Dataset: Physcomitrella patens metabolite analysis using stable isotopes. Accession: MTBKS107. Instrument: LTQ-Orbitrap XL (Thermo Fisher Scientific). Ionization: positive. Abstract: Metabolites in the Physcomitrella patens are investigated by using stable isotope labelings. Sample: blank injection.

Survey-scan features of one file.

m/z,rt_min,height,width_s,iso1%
227.035,19.69,4.9e3,26,-
460.312,19.74,1.5e4,10,-
230.985,19.74,1.3e4,29,-
233.980,19.74,9.7e3,26,-
116.053,19.74,5.0e3,31,-
260.975,19.74,3.9e3,42,-
274.007,19.74,3.7e3,29,-
209.048,19.78,5.0e3,13,-
237.019,19.78,4.2e3,226,-
152.017,19.82,5.8e3,88,-
919.272,19.87,5.2e3,8,-
280.175,19.87,4.3e3,10,-
578.349,19.91,3.9e3,13,-
578.214,19.91,3.3e3,23,-
227.150,19.95,1.2e4,16,-
110.522,19.95,6.8e3,18,-
208.162,20.00,3.4e3,88,-
112.018,20.04,1.0e4,262,-
536.328,20.08,4.6e3,18,-
474.291,20.13,9.8e3,10,-
110.522,20.21,6.5e3,16,-
191.128,20.21,5.7e3,21,-
203.139,20.21,5.4e3,13,-
208.154,20.21,3.7e3,52,-
264.132,20.21,3.5e3,65,-
158.118,20.30,4.0e3,34,-
226.159,20.30,3.8e3,104,-
215.125,20.34,3.8e3,42,-
577.921,20.43,3.6e3,16,-
171.102,20.47,3.9e3,60,-
580.354,20.51,4.8e3,16,-
240.181,20.56,1.6e4,16,-
209.048,20.56,1.6e4,8,-
167.055,20.56,1.1e4,44,-
265.972,20.56,1.0e4,267,-
150.044,20.56,7.3e3,31,-
152.017,20.56,6.7e3,52,-
203.139,20.56,4.9e3,13,-
144.031,20.56,4.1e3,34,-
268.212,20.60,1.5e4,13,-
252.046,20.60,6.9e3,194,-
324.069,20.60,6.1e3,16,-
386.015,20.60,6.0e3,47,-
578.022,20.60,3.3e3,57,-
518.317,20.64,7.2e3,13,-
195.993,20.69,1.5e4,321,-
300.217,20.69,3.3e3,18,-
110.522,20.73,6.8e3,13,-
759.222,20.73,3.8e3,26,-
416.228,20.82,8.6e3,29,-
232.154,20.86,8.8e3,288,-
169.977,20.86,4.0e3,158,-
578.008,20.86,3.4e3,34,-
110.522,20.90,5.9e3,13,-
624.380,20.99,3.9e3,21,-
283.225,21.04,4.1e3,259,-
200.184,21.08,4.9e3,509,-
185.117,21.08,4.0e3,230,-
331.321,21.12,6.6e3,330,-
176.013,21.17,7.7e3,629,-
562.343,21.17,5.8e3,10,-
758.222,21.21,6.4e3,215,-
111.116,21.30,1.1e4,16,-
198.470,21.30,4.2e3,18,-
110.522,21.34,7.5e3,31,-
110.008,21.34,5.1e3,150,-
196.085,21.34,4.6e3,31,-
195.091,21.34,3.9e3,44,-
204.967,21.42,9.2e3,163,-
287.081,21.42,7.4e3,10,-
247.063,21.42,6.5e3,10,-
198.465,21.42,6.3e3,46,-
186.981,21.42,4.8e3,80,-
188.634,21.42,4.5e3,111,-
188.633,21.42,4.5e3,213,-
282.227,21.42,4.4e3,49,-
188.625,21.42,4.2e3,114,-
188.629,21.42,4.0e3,460,-
577.806,21.42,3.9e3,36,-
188.625,21.42,3.8e3,569,-
188.626,21.42,3.8e3,471,-
833.241,21.42,3.8e3,122,-
188.609,21.42,3.7e3,28,-
188.628,21.42,3.5e3,615,-
195.085,21.42,3.5e3,36,-
284.207,21.46,1.3e4,13,-
267.180,21.46,8.2e3,10,-
312.238,21.46,6.2e3,10,-
464.358,21.46,4.8e3,225,-
182.988,21.55,3.3e3,31,-
406.924,21.59,3.9e3,176,-
606.370,21.59,3.4e3,13,-
591.359,21.64,1.2e4,10,-
636.417,21.64,8.4e3,10,-
110.522,21.64,6.8e3,23,-
159.006,21.64,4.2e3,379,-
438.239,21.64,3.3e3,16,-
346.213,21.85,1.2e4,13,-
170.118,21.89,1.4e4,10,-
233.186,21.89,1.3e4,10,-
130.008,21.89,6.9e3,215,-
577.995,21.94,3.6e3,21,-
622.365,21.98,1.4e4,10,-
245.138,21.98,6.0e3,57,-
262.165,22.02,1.0e4,262,-
278.046,22.02,4.8e3,145,-
212.118,22.02,3.5e3,13,-
302.020,22.15,1.4e4,259,13
119.014,22.15,1.3e4,324,-
179.064,22.15,7.1e3,176,-
625.176,22.15,6.4e3,10,-
171.035,22.15,6.0e3,414,-
190.979,22.15,5.4e3,470,-
832.241,22.15,5.2e3,309,-
274.159,22.15,3.5e3,681,-
110.522,22.20,7.3e3,23,-
328.233,22.24,8.9e3,10,-
265.104,22.28,5.3e3,685,-
578.240,22.28,3.3e3,15,-
696.438,22.33,1.6e4,10,-
266.233,22.33,1.2e4,285,-
611.161,22.33,5.7e3,13,-
283.024,22.33,4.9e3,114,-
145.122,22.33,3.8e3,49,-
174.953,22.37,4.6e3,147,-
578.107,22.37,3.5e3,36,-
290.160,22.41,5.7e3,124,-
357.062,22.46,3.3e3,166,-
112.018,22.50,7.7e3,39,-
413.266,22.50,3.8e3,135,-
198.458,22.54,4.0e3,47,-
170.096,22.59,8.3e3,614,-
152.017,22.59,5.1e3,88,-
577.907,22.59,3.3e3,39,-
282.222,22.63,1.7e4,622,-
102.034,22.63,1.0e4,197,-
222.149,22.63,8.6e3,431,-
110.522,22.63,7.9e3,26,-
198.459,22.63,5.6e3,111,-
289.237,22.63,4.9e3,716,-
321.167,22.63,3.5e3,161,-
173.030,22.67,1.7e4,911,-
595.166,22.67,8.4e3,10,-
250.209,22.67,5.8e3,228,-
109.022,22.67,5.1e3,142,-
178.036,22.71,8.3e3,306,-
577.977,22.71,3.3e3,21,-
120.056,22.85,3.3e3,13,-
110.522,22.89,6.5e3,36,-
504.302,22.89,4.5e3,10,-
372.259,22.89,3.5e3,16,-
578.045,22.93,3.7e3,18,-
195.149,22.98,1.0e4,13,-
278.160,23.06,6.5e3,91,-
578.046,23.10,3.4e3,28,-
198.455,23.15,5.1e3,31,-
473.439,23.15,4.9e3,230,-
419.087,23.19,3.9e3,18,-
306.228,23.41,8.0e3,78,-
116.107,23.45,4.2e3,62,-
578.019,23.45,3.7e3,21,-
577.986,23.45,3.5e3,54,-
102.128,23.58,9.0e3,119,-
182.190,23.62,1.3e4,16,-
320.207,23.71,1.6e4,635,-
449.108,23.79,7.2e3,10,-
464.374,23.84,4.5e3,156,-
241.204,23.93,1.6e4,8,-
127.112,23.93,3.3e3,52,-
110.522,23.97,6.2e3,21,-
145.122,23.97,4.3e3,16,-
835.534,23.97,3.8e3,80,-
292.212,24.10,8.2e3,543,-
198.458,24.10,5.3e3,44,-
110.522,24.10,5.0e3,15,-
240.181,24.14,1.3e4,312,-
861.272,24.14,3.6e3,91,-
152.017,24.14,3.4e3,36,-
322.222,24.18,6.3e3,148,-
279.093,24.18,3.5e3,207,-
294.228,24.23,9.9e3,41,-
258.170,24.23,8.1e3,194,-
292.175,24.27,3.5e3,279,-
578.016,24.27,3.5e3,21,-
110.008,24.27,3.4e3,41,-
297.246,24.35,4.1e3,16,-
110.522,24.40,5.4e3,31,-
370.226,24.40,4.2e3,91,-
466.283,24.44,3.8e3,158,-
340.269,24.48,4.9e3,39,-
202.144,24.48,3.8e3,18,-
198.452,24.53,4.6e3,23,-
215.128,24.70,3.8e3,73,-
338.254,24.70,3.4e3,150,-
786.253,24.74,4.5e3,386,-
282.227,24.79,6.8e3,16,-
237.019,24.79,3.5e3,101,-
110.522,24.83,5.4e3,13,-
324.238,24.83,3.6e3,225,-
198.450,24.92,5.0e3,42,-
310.222,24.92,4.9e3,183,-
392.373,24.92,4.6e3,143,-
577.964,24.92,3.7e3,18,-
578.033,24.96,3.5e3,13,-
308.207,25.09,1.3e4,148,16
266.160,25.18,5.4e3,52,-
376.379,25.18,4.8e3,49,-
110.522,25.18,4.4e3,23,-
381.231,25.18,3.5e3,219,-
266.196,25.22,1.4e4,34,-
860.272,25.22,4.6e3,435,-
290.233,25.31,5.0e3,16,-
343.259,25.35,5.6e3,10,-
388.317,25.35,5.5e3,13,-
227.164,25.35,4.1e3,29,-
577.961,25.35,3.6e3,16,-
438.333,25.48,5.9e3,16,-
109.101,25.53,1.1e4,16,-
110.522,25.53,8.9e3,21,-
198.451,25.53,6.0e3,31,-
268.212,25.53,4.2e3,41,-
380.228,25.61,1.6e4,234,-
334.295,25.61,4.8e3,353,-
286.201,25.61,3.4e3,181,-
152.017,25.70,5.1e3,52,-
382.244,25.78,7.0e3,133,-
578.070,25.78,3.7e3,10,-
369.231,25.78,3.4e3,119,-
211.144,25.96,4.1e3,13,-
300.181,26.04,1.2e4,98,-
255.123,26.04,3.6e3,105,-
578.111,26.04,3.5e3,39,-
434.420,26.08,4.2e3,273,-
578.056,26.08,4.0e3,75,-
378.358,26.13,4.0e3,189,-
144.982,26.13,3.7e3,93,-
861.272,26.13,3.3e3,114,-
578.176,26.17,4.3e3,28,-
110.522,26.21,5.4e3,44,-
322.186,26.21,4.9e3,128,-
308.243,26.21,4.5e3,28,-
129.543,26.39,7.6e3,10,-
448.273,26.47,1.0e4,36,25
368.264,26.47,3.9e3,259,-
284.207,26.64,4.4e3,100,-
204.027,26.69,7.1e3,33,-
184.933,26.69,4.8e3,205,-
191.954,26.69,4.1e3,36,-
230.985,26.69,3.7e3,33,-
250.991,26.73,5.3e3,31,-
299.079,26.73,5.0e3,15,-
152.017,26.73,4.9e3,15,-
210.048,26.73,4.8e3,13,-
237.019,26.73,4.4e3,15,-
201.112,26.73,4.4e3,126,-
376.039,26.73,4.3e3,45,-
110.008,26.73,3.9e3,216,-
116.053,26.73,3.7e3,15,-
167.055,26.77,1.5e4,13,-
281.051,26.77,1.5e4,13,-
326.254,26.77,1.2e4,20,-
252.046,26.77,1.1e4,13,-
266.233,26.77,1.0e4,31,-
357.062,26.77,9.2e3,13,-
265.972,26.77,8.5e3,13,-
324.069,26.77,8.3e3,8,-
298.082,26.77,8.3e3,13,-
111.117,26.77,8.0e3,13,-
250.051,26.77,7.9e3,15,-
198.447,26.77,6.5e3,62,-
278.045,26.77,6.0e3,13,-
110.522,26.77,5.5e3,18,-
190.995,26.77,4.6e3,18,-
335.012,26.77,4.5e3,31,-
151.042,26.77,4.3e3,10,-
225.043,26.77,4.1e3,38,-
283.024,26.77,4.1e3,20,-
578.192,26.77,4.1e3,18,-
325.249,26.77,3.7e3,10,-
832.241,26.77,3.6e3,26,-
252.181,26.77,3.5e3,25,-
211.045,26.77,3.5e3,10,-
388.317,26.85,6.6e3,13,-
442.265,26.85,5.8e3,149,-
307.194,26.85,3.5e3,38,-
280.212,26.90,1.7e4,28,19
216.159,26.94,1.3e4,13,-
235.154,26.94,6.8e3,31,-
422.338,26.98,6.3e3,20,-
198.442,26.98,5.1e3,36,-
280.248,27.11,1.3e4,12,-
252.210,27.11,1.2e4,12,-
252.226,27.11,1.0e4,10,-
342.300,27.11,9.0e3,20,-
253.214,27.11,5.6e3,12,-
207.154,27.11,5.5e3,12,-
188.625,27.11,4.3e3,79,-
188.630,27.11,4.3e3,107,-
188.630,27.11,4.0e3,425,-
188.628,27.11,4.0e3,446,-
188.620,27.11,4.0e3,102,-
188.625,27.11,4.0e3,180,-
145.122,27.15,1.0e4,12,-
133.086,27.15,9.0e3,15,-
188.627,27.15,4.0e3,298,-
188.632,27.15,3.8e3,388,-
252.221,27.19,1.6e4,17,-
252.212,27.19,1.2e4,12,-
188.616,27.19,3.7e3,250,-
187.960,27.23,4.2e3,82,-
110.522,27.27,5.9e3,25,-
176.013,27.40,6.7e3,161,-
245.988,27.40,6.3e3,64,-
289.043,27.40,5.4e3,133,-
159.006,27.40,4.3e3,92,-
198.435,27.40,3.9e3,20,-
190.995,27.40,3.6e3,59,-
578.130,27.49,4.6e3,21,-
324.238,27.49,4.3e3,64,-
231.159,27.49,3.7e3,151,-
195.138,27.49,3.4e3,90,-
436.309,27.53,9.9e3,156,-
110.522,27.57,4.8e3,16,-
366.212,27.70,4.3e3,234,-
290.233,27.70,4.2e3,103,-
577.975,27.79,4.1e3,21,-
268.212,27.83,7.2e3,29,-
110.522,27.87,5.3e3,23,-
223.059,27.87,4.4e3,67,-
291.200,27.92,7.8e3,141,-
198.439,27.92,5.4e3,23,-
356.291,27.92,4.7e3,21,-
446.239,27.92,3.9e3,115,-
169.977,27.96,3.3e3,174,-
266.196,28.05,6.2e3,33,-
198.435,28.09,5.7e3,39,-
371.225,28.09,4.5e3,405,-
178.009,28.09,4.0e3,149,-
319.194,28.09,3.9e3,100,-
299.079,28.09,3.5e3,28,-
259.154,28.09,3.5e3,69,-
274.238,28.13,6.0e3,15,-
504.280,28.13,3.5e3,57,-
239.164,28.17,3.7e3,182,-
305.244,28.17,3.4e3,13,-
174.128,28.30,1.2e4,849,-
278.196,28.30,6.9e3,49,-
185.117,28.30,4.9e3,198,-
310.259,28.30,4.5e3,13,-
190.996,28.30,4.2e3,15,-
199.133,28.30,3.5e3,386,-
135.102,28.35,1.6e4,20,-
266.233,28.35,1.3e4,41,-
149.045,28.35,1.2e4,15,-
304.175,28.35,1.2e4,444,-
276.181,28.35,9.5e3,604,-
375.322,28.35,6.1e3,20,-
198.433,28.35,5.2e3,15,-
232.170,28.35,4.7e3,123,-
210.170,28.35,4.6e3,15,-
130.522,28.35,4.2e3,59,-
204.027,28.35,4.2e3,105,-
260.149,28.35,4.2e3,249,-
190.071,28.35,3.9e3,15,-
304.212,28.39,1.7e4,336,18
193.143,28.39,1.1e4,18,-
122.096,28.39,9.7e3,46,-
250.209,28.39,6.5e3,46,-
454.265,28.39,5.6e3,64,-
306.999,28.39,4.7e3,15,-
324.202,28.39,4.4e3,18,-
360.150,28.39,4.2e3,13,-
262.201,28.43,1.1e4,51,-
260.186,28.43,8.9e3,82,-
334.186,28.43,7.1e3,390,-
128.107,28.43,3.9e3,77,-
286.165,28.43,3.9e3,93,-
137.096,28.43,3.7e3,152,-
396.259,28.43,3.7e3,87,-
272.186,28.47,1.4e4,313,-
316.175,28.47,6.9e3,272,-
198.430,28.47,6.3e3,18,-
244.154,28.47,4.6e3,113,-
363.293,28.56,3.3e3,146,-
187.959,28.60,3.7e3,36,-
292.175,28.64,4.0e3,196,-
167.107,28.69,3.5e3,169,-
198.432,28.73,6.4e3,33,-
112.018,28.77,1.0e4,54,-
302.160,28.77,3.7e3,74,-
562.322,28.77,3.6e3,23,-
159.006,28.77,3.3e3,69,-
463.131,28.86,3.8e3,87,-
187.959,28.86,3.7e3,18,-
274.165,28.90,1.4e4,80,-
308.222,28.90,1.4e4,10,-
190.995,28.94,3.5e3,33,-
410.239,28.99,5.8e3,116,-
673.480,28.99,4.2e3,62,-
269.138,28.99,3.4e3,161,-
